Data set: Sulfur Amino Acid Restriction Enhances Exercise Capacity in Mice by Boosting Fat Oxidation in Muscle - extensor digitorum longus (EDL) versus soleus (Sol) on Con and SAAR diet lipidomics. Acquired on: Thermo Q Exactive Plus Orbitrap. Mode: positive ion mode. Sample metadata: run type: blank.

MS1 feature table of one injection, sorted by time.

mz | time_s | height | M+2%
428.384 | 513 | 4.6e4 | -
383.351 | 513 | 4.5e4 | -
426.394 | 513 | 4.4e4 | -
310.159 | 513 | 4.0e4 | -
604.406 | 513 | 3.5e4 | -
402.357 | 513 | 3.1e4 | -
468.441 | 514 | 1.3e5 | -
760.577 | 514 | 1.3e5 | -
804.603 | 514 | 6.9e4 | -
454.425 | 514 | 6.2e4 | -
739.595 | 514 | 5.6e4 | -
846.650 | 514 | 5.2e4 | -
482.456 | 514 | 4.9e4 | -
323.294 | 514 | 4.6e4 | -
560.381 | 514 | 4.1e4 | -
496.435 | 514 | 3.9e4 | -
444.368 | 514 | 3.3e4 | -
500.358 | 514 | 3.1e4 | -
272.294 | 516 | 3.6e4 | -
558.327 | 516 | 3.2e4 | -
408.368 | 517 | 1.4e5 | -
450.415 | 517 | 9.6e4 | -
462.415 | 517 | 8.3e4 | -
436.399 | 517 | 7.4e4 | -
464.431 | 517 | 5.6e4 | -
331.224 | 517 | 4.4e4 | -
325.310 | 517 | 4.3e4 | -
393.298 | 517 | 4.1e4 | -
433.328 | 517 | 3.9e4 | -
574.431 | 517 | 3.7e4 | -
442.316 | 517 | 3.7e4 | -
335.219 | 517 | 3.4e4 | -
341.305 | 519 | 2.0e5 | -
510.452 | 519 | 4.2e4 | -
393.336 | 519 | 4.1e4 | -
482.420 | 519 | 4.0e4 | -
453.393 | 519 | 3.9e4 | -
465.394 | 519 | 3.0e4 | -
372.347 | 520 | 7.6e4 | -
476.373 | 520 | 6.2e4 | -
383.315 | 520 | 4.5e4 | -
563.478 | 520 | 4.1e4 | -
365.266 | 520 | 3.6e4 | -
411.346 | 520 | 3.4e4 | -
289.252 | 520 | 3.2e4 | -
610.503 | 520 | 2.8e4 | -
716.551 | 522 | 2.0e5 | -
253.252 | 522 | 5.7e4 | -
314.305 | 522 | 5.4e4 | -
584.488 | 522 | 4.5e4 | -
570.472 | 522 | 4.4e4 | -
255.231 | 522 | 3.6e4 | -
293.247 | 522 | 3.5e4 | -
326.305 | 523 | 1.5e5 | -
416.337 | 523 | 6.4e4 | -
904.692 | 523 | 4.3e4 | -
267.268 | 523 | 3.8e4 | -
267.232 | 523 | 3.3e4 | -
524.467 | 523 | 3.0e4 | -
456.404 | 525 | 1.0e5 | -
299.258 | 525 | 8.1e4 | -
487.360 | 525 | 6.9e4 | -
526.483 | 525 | 6.5e4 | -
324.138 | 525 | 4.9e4 | -
307.224 | 525 | 4.8e4 | -
377.302 | 525 | 4.7e4 | -
364.342 | 526 | 1.4e5 | -
484.436 | 526 | 7.7e4 | -
461.360 | 526 | 6.3e4 | -
512.467 | 526 | 5.4e4 | -
538.483 | 526 | 5.4e4 | -
451.378 | 526 | 4.5e4 | -
309.130 | 526 | 3.5e4 | -
558.436 | 526 | 3.2e4 | -
402.248 | 526 | 3.0e4 | -
303.232 | 526 | 2.9e4 | -
707.030 | 526 | 2.8e4 | -
336.310 | 528 | 1.4e5 | -
543.271 | 528 | 1.1e5 | -
418.388 | 528 | 6.7e4 | -
566.347 | 528 | 6.5e4 | -
619.502 | 528 | 4.9e4 | -
392.373 | 528 | 4.7e4 | -
497.431 | 528 | 4.2e4 | -
466.373 | 528 | 3.8e4 | -
465.377 | 528 | 3.7e4 | -
751.071 | 528 | 3.1e4 | -
381.188 | 528 | 3.1e4 | -
576.374 | 528 | 3.1e4 | -
547.288 | 528 | 2.9e4 | -
397.183 | 528 | 2.6e4 | -
325.234 | 529 | 1.7e5 | -
629.502 | 529 | 1.5e5 | -
285.242 | 529 | 1.4e5 | -
406.388 | 529 | 1.1e5 | -
425.409 | 529 | 1.1e5 | -
410.373 | 529 | 1.1e5 | -
393.372 | 529 | 6.9e4 | -
338.003 | 529 | 5.5e4 | -
420.404 | 529 | 5.2e4 | -
